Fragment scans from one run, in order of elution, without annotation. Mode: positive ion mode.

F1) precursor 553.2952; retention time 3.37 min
• 553.300=100
• 147.060=14
• 136.085=13
• 295.120=13
• 136.067=11
• 185.131=11
• 229.120=10
• 201.131=10
• 156.077=9
• 412.188=9
• 102.064=9
• 146.064=9
• 143.116=9
• 383.183=9
• 173.092=9
• 267.120=9
• 389.220=9
• 129.105=8

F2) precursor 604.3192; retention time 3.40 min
• 206.118=100
• 454.266=35
• 520.279=30
• 604.321=25
• 236.115=24
• 275.175=23
• 180.103=22
• 550.291=22
• 349.197=21
• 263.175=21
• 455.269=20
• 150.094=19
• 289.194=14
• 220.135=12
• 116.076=12
• 86.101=11
• 551.293=10
• 216.123=10

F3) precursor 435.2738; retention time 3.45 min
• 187.146=100
• 226.119=35
• 215.139=31
• 311.207=13
• 339.202=11
• 188.148=11
• 204.135=10
• 155.083=9
• 317.225=6
• 227.124=6
• 86.102=5
• 147.115=5
• 130.090=5
• 225.158=4
• 198.128=4
• 120.085=4
• 388.256=4
• 255.148=3

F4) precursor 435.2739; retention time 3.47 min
• 187.145=100
• 226.118=27
• 215.142=26
• 225.160=24
• 339.199=16
• 317.216=13
• 204.135=12
• 86.103=10
• 129.107=10
• 198.121=10
• 188.144=9
• 414.234=8
• 297.138=7
• 201.089=7
• 112.081=7
• 350.132=7
• 120.083=6
• 148.004=6

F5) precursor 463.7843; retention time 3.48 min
• 187.146=100
• 215.139=41
• 415.216=23
• 283.141=22
• 244.054=21
• 212.102=17
• 188.149=15
• 116.077=15
• 461.228=15
• 444.219=14
• 462.218=14
• 147.120=14
• 388.244=13
• 396.222=13
• 86.101=12
• 211.142=12
• 110.073=12
• 191.132=12

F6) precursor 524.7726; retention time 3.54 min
• 129.106=100
• 157.099=53
• 435.267=40
• 175.120=39
• 102.060=18
• 213.161=17
• 522.252=15
• 213.131=14
• 436.268=13
• 199.110=12
• 185.165=11
• 147.116=10
• 120.083=10
• 288.200=9
• 430.190=9
• 116.076=9
• 177.104=8
• 341.100=8

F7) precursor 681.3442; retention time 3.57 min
• 681.350=100
• 253.156=31
• 429.199=31
• 236.128=18
• 412.176=14
• 199.180=10
• 209.081=9
• 256.170=8
• 622.029=8
• 169.139=8
• 180.074=8
• 289.109=8
• 428.205=8
• 255.166=7
• 197.132=7
• 171.152=7
• 116.073=7
• 175.114=7

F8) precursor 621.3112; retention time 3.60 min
• 540.000=100
• 263.137=59
• 116.073=38
• 477.982=37
• 295.163=29
• 222.098=27
• 313.175=21
• 558.015=19
• 455.991=18
• 265.152=16
• 293.153=16
• 475.992=15
• 120.085=15
• 353.955=15
• 323.154=14
• 220.121=14
• 415.971=13
• 413.972=13

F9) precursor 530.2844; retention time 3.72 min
• 263.138=100
• 253.153=30
• 225.159=22
• 116.074=18
• 217.134=17
• 303.168=17
• 243.167=16
• 120.087=15
• 460.263=12
• 199.185=12
• 185.129=12
• 275.157=12
• 215.143=11
• 110.078=11
• 491.320=10
• 129.109=10
• 169.101=10
• 317.166=10

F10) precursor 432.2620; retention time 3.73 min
• 136.079=100
• 249.162=53
• 216.121=46
• 260.197=40
• 328.185=37
• 147.116=35
• 279.098=32
• 187.107=24
• 215.102=24
• 86.102=24
• 130.090=19
• 199.182=18
• 379.162=17
• 378.158=16
• 201.101=15
• 389.213=15
• 185.166=14
• 227.174=14

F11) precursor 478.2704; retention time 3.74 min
• 187.145=100
• 120.084=44
• 116.074=28
• 263.136=19
• 215.141=16
• 188.148=10
• 180.104=7
• 264.139=5
• 121.085=5
• 142.125=5
• 183.119=5
• 147.117=5
• 193.121=4
• 143.124=4
• 189.156=4
• 165.121=4
• 86.101=4
• 126.097=4

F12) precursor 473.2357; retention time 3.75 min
• 255.101=100
• 297.111=71
• 315.119=49
• 114.106=40
• 473.240=32
• 107.053=28
• 298.113=20
• 187.142=19
• 120.085=18
• 256.104=17
• 131.134=15
• 223.076=15
• 180.102=12
• 158.097=12
• 101.077=11
• 201.124=11
• 308.148=10
• 86.104=10

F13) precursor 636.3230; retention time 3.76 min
• 263.137=100
• 377.192=99
• 524.255=60
• 236.114=43
• 349.198=42
• 346.192=34
• 116.074=33
• 341.166=28
• 378.192=25
• 440.217=25
• 323.163=24
• 120.084=23
• 374.186=23
• 470.230=22
• 621.313=21
• 295.166=20
• 426.204=20
• 585.278=19

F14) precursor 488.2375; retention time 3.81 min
• 166.052=100
• 488.237=43
• 295.163=14
• 167.054=9
• 138.058=7
• 377.177=7
• 211.143=7
• 170.119=6
• 251.139=5
• 126.056=5
• 86.102=4
• 245.130=4
• 166.086=4
• 296.167=3
• 183.150=3

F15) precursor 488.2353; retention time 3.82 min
• 166.052=100
• 138.057=39
• 122.064=16
• 120.084=13
• 108.050=12
• 295.166=11
• 126.059=10
• 170.121=9
• 217.136=9
• 167.055=9
• 86.101=8
• 148.041=6
• 488.232=6
• 133.063=5
• 211.137=5
• 251.142=4
• 109.054=4
• 139.060=4

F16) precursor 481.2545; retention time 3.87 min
• 180.103=100
• 356.240=56
• 481.262=52
• 110.075=36
• 231.157=32
• 86.103=30
• 126.028=27
• 269.176=22
• 302.142=19
• 436.288=16
• 207.110=16
• 276.121=16
• 150.098=15
• 124.076=14
• 120.086=14
• 121.088=13
• 355.249=13
• 144.099=12

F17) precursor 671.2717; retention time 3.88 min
• 343.164=100
• 671.269=55
• 180.103=41
• 344.167=25
• 466.240=20
• 467.242=16
• 213.093=14
• 86.102=14
• 339.117=13
• 481.110=12
• 549.186=10
• 302.037=10
• 193.098=10
• 229.118=10
• 238.074=9
• 343.128=9
• 303.162=8
• 345.185=8

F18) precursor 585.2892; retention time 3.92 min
• 166.052=100
• 585.295=23
• 295.166=22
• 138.058=13
• 167.056=10
• 120.085=7
• 122.064=7
• 251.137=6
• 541.267=5
• 116.076=5
• 148.041=5
• 181.102=4
• 126.057=4
• 296.169=4
• 323.157=4
• 210.076=3
• 180.105=3

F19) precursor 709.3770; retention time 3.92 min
• 709.384=100
• 267.169=43
• 371.161=36
• 180.101=25
• 611.301=18
• 443.213=17
• 531.318=15
• 157.100=13
• 415.219=13
• 263.137=13
• 576.795=12
• 379.157=12
• 229.161=11
• 250.144=10
• 555.306=10
• 612.271=9
• 213.113=9
• 221.093=9

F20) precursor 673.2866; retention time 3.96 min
• 673.290=100
• 344.171=88
• 343.161=32
• 548.205=26
• 469.254=21
• 345.177=16
• 549.206=9
• 468.246=4
• 470.263=4
• 180.104=4
• 263.137=4
• 215.135=3

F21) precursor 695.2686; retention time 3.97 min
• 695.274=100
• 570.187=84
• 405.109=37
• 571.186=28
• 344.174=20
• 263.137=17
• 116.074=16
• 180.105=15
• 393.114=14
• 353.099=13
• 572.184=12
• 385.194=11
• 228.034=10
• 263.110=9
• 361.116=9
• 413.188=8
• 324.223=7
• 215.113=7

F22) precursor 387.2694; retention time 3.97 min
• 205.131=100
• 209.108=37
• 180.103=15
• 178.123=12
• 134.100=12
• 206.135=10
• 210.111=10
• 110.075=8
• 182.098=8
• 223.154=6
• 368.190=6
• 157.112=6
• 270.083=6
• 130.066=6
• 120.087=5
• 369.202=5
• 162.060=5
• 187.155=5

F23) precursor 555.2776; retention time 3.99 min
• 136.042=100
• 265.155=20
• 137.044=16
• 180.105=15
• 148.005=14
• 120.083=14
• 555.279=11
• 217.125=9
• 131.088=7
• 215.147=7
• 553.309=6
• 221.135=6
• 110.075=6
• 264.171=6
• 247.122=6
• 511.248=6
• 211.145=5
• 417.146=5

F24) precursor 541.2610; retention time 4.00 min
• 251.137=100
• 541.265=54
• 166.052=47
• 273.123=21
• 180.099=20
• 299.141=16
• 138.053=15
• 252.164=14
• 152.075=12
• 233.130=12
• 297.149=11
• 398.204=11
• 261.125=11
• 539.305=11
• 400.176=11
• 195.108=10
• 202.087=10
• 217.157=10

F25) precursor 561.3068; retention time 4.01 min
• 120.084=100
• 274.117=64
• 235.107=42
• 207.115=40
• 411.203=33
• 292.126=33
• 180.103=20
• 217.102=19
• 314.168=16
• 559.249=16
• 342.212=14
• 439.187=14
• 177.105=14
• 412.203=13
• 169.097=13
• 275.122=13
• 289.159=13
• 440.190=13

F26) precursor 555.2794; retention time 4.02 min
• 136.042=100
• 265.147=13
• 221.129=13
• 185.131=11
• 229.152=11
• 553.328=11
• 311.182=10
• 120.086=9
• 213.160=9
• 314.165=8
• 116.075=8
• 197.126=8
• 104.054=8
• 215.134=8
• 230.048=8
• 538.187=8
• 185.114=8
• 555.281=8

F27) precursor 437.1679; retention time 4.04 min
• 378.095=100
• 379.101=26
• 420.142=23
• 349.071=15
• 348.083=10
• 380.106=7
• 367.091=6
• 366.093=5
• 378.042=5
• 421.151=5
• 180.103=5
• 343.081=4
• 335.079=4
• 181.107=4
• 363.072=4
• 135.121=4
• 170.102=4
• 197.128=4

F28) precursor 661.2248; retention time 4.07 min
• 333.178=100
• 295.096=97
• 296.097=41
• 341.144=37
• 267.105=28
• 236.126=26
• 196.135=20
• 334.180=20
• 130.063=12
• 389.138=11
• 177.047=11
• 369.061=10
• 342.156=10
• 155.119=10
• 147.118=10
• 398.192=10
• 340.143=10
• 659.249=10

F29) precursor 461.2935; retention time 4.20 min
• 461.297=100
• 95.092=18
• 173.138=15
• 180.103=15
• 120.083=14
• 116.076=14
• 199.142=14
• 291.090=12
• 269.183=12
• 79.057=11
• 459.296=11
• 137.066=11
• 278.155=10
• 175.115=10
• 181.095=10
• 305.206=10
• 182.084=9
• 256.128=9

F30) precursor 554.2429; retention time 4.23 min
• 554.242=100
• 536.233=29
• 120.084=10
• 180.099=9
• 233.157=9
• 187.111=8
• 86.102=7
• 214.101=7
• 537.253=7
• 101.077=6
• 242.091=6
• 552.301=6
• 290.152=6
• 137.024=6
• 137.081=6
• 201.081=6
• 175.125=5
• 538.235=5

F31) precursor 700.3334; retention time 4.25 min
• 700.335=100
• 450.168=63
• 451.174=60
• 698.327=55
• 452.170=38
• 575.247=31
• 576.251=25
• 573.241=20
• 180.103=20
• 574.234=18
• 408.162=14
• 301.158=11
• 575.318=9
• 159.115=9
• 133.086=8
• 396.073=8
• 267.144=7
• 410.168=7

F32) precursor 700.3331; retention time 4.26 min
• 450.167=100
• 700.336=90
• 451.172=67
• 576.260=40
• 575.250=32
• 698.324=28
• 452.182=23
• 573.235=21
• 410.174=18
• 408.173=15
• 574.248=15
• 301.152=12
• 180.102=11
• 287.172=10
• 177.062=9
• 303.171=9
• 213.125=9
• 390.199=9

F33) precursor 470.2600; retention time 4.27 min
• 345.180=100
• 344.174=38
• 180.103=32
• 346.182=29
• 110.075=26
• 156.078=19
• 166.088=19
• 285.158=14
• 271.140=12
• 343.163=12
• 286.162=11
• 470.259=10
• 126.096=9
• 164.075=9
• 159.082=8
• 225.138=8
• 468.304=8
• 272.149=8

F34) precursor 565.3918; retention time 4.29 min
• 565.390=100
• 563.353=29
• 180.104=17
• 175.118=16
• 158.094=14
• 120.087=12
• 116.073=9
• 470.318=9
• 271.162=6
• 525.224=6
• 131.087=6
• 133.104=6
• 244.138=5
• 126.096=5
• 192.108=5
• 193.134=5
• 377.235=5
• 360.968=5

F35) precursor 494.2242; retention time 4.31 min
• 184.075=100
• 202.085=37
• 180.103=18
• 494.227=17
• 120.085=15
• 233.137=11
• 166.089=10
• 201.122=10
• 117.072=9
• 125.001=8
• 171.118=8
• 109.107=8
• 311.075=7
• 149.062=7
• 283.120=7
• 228.054=7
• 357.224=7
• 221.123=7

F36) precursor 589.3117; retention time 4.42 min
• 343.163=100
• 344.171=96
• 468.249=20
• 469.255=9
• 345.176=4
• 589.317=4
• 466.227=4
• 467.236=3

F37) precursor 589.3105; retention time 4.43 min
• 343.163=100
• 344.170=60
• 468.246=14
• 469.255=7
• 466.230=6
• 467.238=5

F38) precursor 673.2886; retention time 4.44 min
• 383.127=100
• 180.103=85
• 303.170=66
• 468.250=27
• 384.132=22
• 344.167=18
• 343.163=17
• 137.064=12
• 185.127=9
• 304.168=9
• 86.103=8
• 671.334=8
• 359.154=8
• 593.352=8
• 331.139=8
• 181.110=7
• 553.230=7
• 110.077=7

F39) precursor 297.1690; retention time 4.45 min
• 285.159=100
• 124.079=61
• 136.077=36
• 126.093=34
• 211.122=29
• 164.073=27
• 271.142=26
• 283.147=25
• 225.134=25
• 270.133=22
• 125.087=22
• 180.103=22
• 212.130=20
• 110.063=20
• 286.160=17
• 96.085=13
• 284.150=12
• 166.090=12

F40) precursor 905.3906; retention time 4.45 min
• 905.396=100
• 593.329=9
• 903.379=6
• 511.282=4
• 594.343=3
• 305.186=2
• 478.189=2
• 527.249=2
• 335.125=2
• 602.834=2
• 492.199=2
• 171.100=2
• 489.191=2
• 480.274=2
• 591.318=2
• 380.177=2
• 482.161=2
• 512.257=2

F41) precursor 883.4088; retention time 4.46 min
• 617.245=100
• 323.088=48
• 618.245=38
• 439.183=30
• 589.253=19
• 315.131=15
• 619.258=15
• 440.187=13
• 493.200=11
• 324.098=11
• 615.234=10
• 298.104=10
• 250.145=10
• 883.410=7
• 422.157=7
• 593.332=6
• 437.161=6
• 180.106=6

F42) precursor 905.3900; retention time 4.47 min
• 905.397=100
• 903.377=23
• 594.337=15
• 180.099=14
• 575.277=10
• 436.172=10
• 593.319=8
• 443.213=8
• 263.135=8
• 577.294=8
• 574.255=7
• 574.202=7
• 397.217=7
• 525.310=7
• 578.181=7
• 239.084=7
• 532.257=7
• 120.086=7

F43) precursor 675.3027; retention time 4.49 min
• 383.126=100
• 180.103=83
• 384.129=15
• 470.261=10
• 181.106=9
• 303.168=8
• 385.125=6
• 468.248=5
• 305.186=5
• 673.265=4
• 471.267=3

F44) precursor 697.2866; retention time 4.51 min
• 405.108=100
• 393.108=34
• 406.106=27
• 228.029=19
• 180.102=10
• 375.100=10
• 361.118=9
• 305.181=9
• 166.089=6
• 86.102=6
• 407.114=6
• 181.110=6
• 394.108=6
• 387.070=5
• 147.117=5
• 369.065=5
• 186.093=5
• 362.123=4

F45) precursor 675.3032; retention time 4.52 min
• 383.126=100
• 180.103=91
• 384.128=20
• 470.265=15
• 181.108=9
• 385.127=8
• 471.266=4
• 305.188=3

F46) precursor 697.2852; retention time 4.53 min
• 405.106=100
• 393.106=60
• 406.109=26
• 180.103=25
• 394.112=14
• 228.031=13
• 305.181=12
• 375.095=9
• 361.110=9
• 137.063=8
• 417.334=7
• 244.121=7
• 134.097=7
• 371.200=6
• 574.165=6
• 367.186=6
• 623.147=6
• 255.146=6

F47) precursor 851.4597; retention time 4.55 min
• 851.464=100
• 413.274=39
• 720.371=18
• 808.013=11
• 415.287=10
• 808.047=9
• 447.240=9
• 405.262=9
• 849.211=9
• 414.273=9
• 547.206=8
• 849.298=8
• 104.057=7
• 507.337=7
• 607.278=7
• 209.144=7
• 814.375=7
• 447.138=7

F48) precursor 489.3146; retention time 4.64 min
• 489.318=100
• 351.183=24
• 162.114=21
• 447.267=18
• 471.312=16
• 229.153=16
• 333.176=14
• 253.195=13
• 213.167=12
• 263.138=12
• 395.291=12
• 109.106=11
• 137.062=11
• 180.105=11
• 189.153=10
• 369.213=10
• 197.097=10
• 120.086=10

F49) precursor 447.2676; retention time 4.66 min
• 447.266=100
• 165.096=15
• 133.106=11
• 213.160=11
• 193.126=10
• 159.115=10
• 299.167=10
• 166.097=9
• 211.152=8
• 131.091=8
• 271.203=8
• 107.093=8
• 270.187=8
• 413.319=7
• 349.150=7
• 187.153=7
• 225.162=7
• 136.065=7

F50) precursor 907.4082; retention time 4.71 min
• 907.408=100
• 484.244=7
• 428.148=6
• 467.167=5
• 885.453=5
• 153.055=5
• 187.111=5
• 690.378=5
• 180.103=5
• 328.198=4
• 629.289=4
• 207.033=4
• 453.116=4
• 229.138=4
• 369.225=4
• 822.035=4
• 303.135=4
• 359.143=4

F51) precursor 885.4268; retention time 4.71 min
• 267.170=100
• 619.266=34
• 268.171=24
• 620.268=22
• 353.099=8
• 303.169=7
• 621.255=7
• 138.066=6
• 263.147=6
• 351.089=6
• 325.111=6
• 204.105=6
• 521.340=5
• 355.108=5
• 181.101=5
• 309.193=5
• 883.385=5
• 371.259=5

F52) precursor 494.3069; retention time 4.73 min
• 180.102=100
• 204.066=73
• 312.197=38
• 369.143=36
• 245.154=23
• 190.048=20
• 330.201=18
• 205.070=17
• 134.065=16
• 146.063=14
• 287.163=14
• 313.173=13
• 176.074=12
• 182.083=11
• 323.133=10
• 163.149=10
• 135.121=10
• 179.092=10

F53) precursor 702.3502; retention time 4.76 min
• 410.175=100
• 180.102=65
• 287.104=59
• 411.177=27
• 412.189=24
• 303.169=18
• 181.108=16
• 305.184=14
• 285.093=14
• 205.131=12
• 575.247=12
• 243.144=11
• 304.173=10
• 116.072=8
• 206.137=8
• 285.165=8
• 287.170=8
• 690.684=7

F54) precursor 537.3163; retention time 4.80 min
• 412.304=100
• 537.318=89
• 126.024=47
• 411.318=31
• 401.193=31
• 358.205=30
• 144.104=25
• 287.223=25
• 85.034=25
• 535.351=20
• 413.307=18
• 135.122=18
• 215.177=14
• 180.102=14
• 331.076=13
• 288.226=11
• 162.061=11
• 223.206=11

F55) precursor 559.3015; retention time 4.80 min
• 148.005=100
• 559.309=58
• 290.209=30
• 375.212=25
• 140.073=25
• 269.184=23
• 398.192=22
• 500.225=20
• 430.232=17
• 374.228=14
• 495.277=12
• 161.136=11
• 263.145=11
• 331.080=11
• 130.066=11
• 355.255=11
• 371.255=10
• 207.103=9

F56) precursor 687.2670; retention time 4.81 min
• 299.136=100
• 180.104=88
• 303.170=54
• 397.103=47
• 304.167=15
• 181.103=12
• 398.105=11
• 300.143=11
• 305.185=8
• 263.140=8
• 301.138=7
• 428.248=7
• 213.162=7
• 315.126=6
• 410.127=6
• 461.201=6
• 185.080=6
• 199.113=6

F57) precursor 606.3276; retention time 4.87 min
• 413.264=100
• 215.085=37
• 180.104=28
• 328.167=24
• 414.264=21
• 447.244=20
• 545.215=15
• 527.201=14
• 199.183=14
• 279.166=13
• 187.097=11
• 301.151=11
• 86.102=9
• 137.062=9
• 415.268=8
• 303.177=8
• 283.145=8
• 429.228=8

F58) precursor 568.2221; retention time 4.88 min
• 527.195=100
• 447.240=89
• 411.223=68
• 545.206=52
• 355.259=44
• 429.227=42
• 465.252=38
• 445.223=32
• 509.175=25
• 528.192=23
• 393.207=22
• 466.250=19
• 463.232=18
• 446.220=18
• 356.268=17
• 430.229=16
• 566.367=14
• 412.224=14

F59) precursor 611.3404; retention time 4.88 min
• 180.103=100
• 447.236=26
• 181.106=19
• 545.210=19
• 563.220=14
• 303.166=14
• 527.192=13
• 413.261=13
• 361.182=11
• 569.239=11
• 414.269=11
• 319.158=11
• 355.264=9
• 564.214=8
• 430.239=7
• 465.257=7
• 546.211=7
• 353.227=6

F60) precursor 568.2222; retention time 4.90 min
• 527.198=100
• 447.237=60
• 429.229=57
• 355.263=53
• 411.218=52
• 528.199=36
• 545.211=35
• 465.247=29
• 509.188=22
• 412.224=20
• 393.214=18
• 469.291=16
• 356.265=15
• 430.230=14
• 448.244=13
• 510.187=13
• 487.304=13
• 466.254=12

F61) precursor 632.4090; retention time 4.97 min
• 355.260=100
• 373.273=50
• 431.276=45
• 356.265=24
• 632.414=24
• 432.276=12
• 374.264=10
• 447.247=7
• 313.150=6
• 465.254=6
• 161.134=5
• 391.281=5
• 429.229=5
• 185.135=5
• 337.249=5
• 147.117=4
• 449.293=4
• 275.200=4

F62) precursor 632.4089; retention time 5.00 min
• 355.260=100
• 373.274=60
• 431.279=43
• 356.266=20
• 632.414=20
• 374.274=18
• 337.252=14
• 432.276=13
• 465.252=12
• 159.121=11
• 391.278=10
• 447.236=9
• 357.268=8
• 429.265=7
• 207.144=6
• 319.236=5
• 200.148=5
• 463.228=5

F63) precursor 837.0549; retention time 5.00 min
• 431.275=100
• 426.320=20
• 432.278=18
• 373.271=16
• 355.261=8
• 632.411=7
• 429.259=7
• 632.913=6
• 391.284=6
• 374.275=5
• 427.323=5
• 449.286=4

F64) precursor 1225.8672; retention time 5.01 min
• 373.271=100
• 391.281=42
• 355.262=29
• 374.276=24
• 817.578=18
• 409.292=14
• 392.286=14
• 356.265=12
• 818.581=7
• 431.270=5
• 407.273=4
• 412.304=4
• 375.278=4

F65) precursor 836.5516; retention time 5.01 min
• 431.274=100
• 432.278=15
• 373.272=14
• 426.319=14
• 429.257=12
• 355.263=8
• 429.184=6
• 391.282=5
• 374.272=5
• 427.321=5
• 356.263=4
• 449.290=4

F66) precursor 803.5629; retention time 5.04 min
• 341.245=100
• 359.257=60
• 342.250=19
• 395.289=17
• 355.261=16
• 360.261=14
• 373.275=13
• 377.272=12
• 323.236=6
• 396.290=6
• 374.278=5
• 356.263=5
• 397.310=4
• 159.121=3

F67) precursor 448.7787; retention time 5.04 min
• 355.261=100
• 447.241=67
• 373.272=30
• 429.232=28
• 159.119=21
• 161.134=19
• 356.259=18
• 173.137=14
• 195.137=12
• 337.246=11
• 147.118=9
• 193.121=9
• 177.130=8
• 105.075=8
• 433.238=7
• 411.216=7
• 180.104=7
• 207.141=7

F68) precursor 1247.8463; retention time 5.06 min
• 431.275=100
• 432.279=27
• 839.561=24
• 840.566=9
• 429.257=6
• 433.280=5
• 373.269=4
• 837.546=3

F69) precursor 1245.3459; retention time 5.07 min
• 837.546=100
• 839.558=72
• 838.554=45
• 840.574=37
• 431.280=34
• 835.537=25
• 426.307=14
• 373.275=11
• 836.548=11
• 432.290=9
• 815.568=9
• 841.566=8
• 424.303=7
• 391.268=7
• 817.605=6
• 837.476=6
• 429.269=6
• 430.249=6

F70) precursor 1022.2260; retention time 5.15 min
• 391.282=100
• 817.581=68
• 373.272=53
• 818.584=36
• 392.285=30
• 374.274=14
• 819.587=11
• 355.261=11
• 393.289=6

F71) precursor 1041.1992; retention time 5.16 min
• 632.412=100
• 632.913=71
• 837.061=61
• 836.557=53
• 837.559=43
• 633.414=37
• 373.270=21
• 391.286=19
• 838.064=11
• 633.915=9
• 374.272=8
• 861.545=7
• 392.286=7
• 633.322=7
• 817.583=7
• 818.586=6
• 862.558=6
• 431.281=5

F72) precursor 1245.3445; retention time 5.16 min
• 839.562=100
• 836.556=60
• 837.059=54
• 426.318=41
• 840.570=38
• 837.556=36
• 431.276=30
• 838.062=18
• 817.582=17
• 427.325=14
• 818.588=12
• 838.559=10
• 391.280=10
• 632.417=7
• 632.911=7
• 432.273=7
• 841.574=6
• 392.283=4

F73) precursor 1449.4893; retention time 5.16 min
• 839.561=100
• 837.062=90
• 836.561=75
• 817.579=52
• 840.567=45
• 837.559=43
• 1041.208=42
• 1041.703=27
• 426.322=23
• 818.589=21
• 1040.707=21
• 1042.215=18
• 841.570=17
• 838.066=16
• 834.609=15
• 838.558=11
• 391.281=10
• 819.595=8

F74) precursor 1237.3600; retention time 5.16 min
• 817.583=100
• 839.560=98
• 818.581=65
• 391.283=59
• 840.573=52
• 431.272=38
• 373.273=30
• 426.318=21
• 392.289=19
• 841.569=19
• 819.587=18
• 432.280=16
• 427.325=8
• 374.270=7
• 355.260=6
• 835.609=5
• 429.195=5
• 817.497=4

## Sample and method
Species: Mus musculus
Mass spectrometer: maXis 4G
Sample: extract: methanol-water (7:3); material: feces; treatment: vehicle; time: time point 1
Title: Bile acids gavage experiment
Accession: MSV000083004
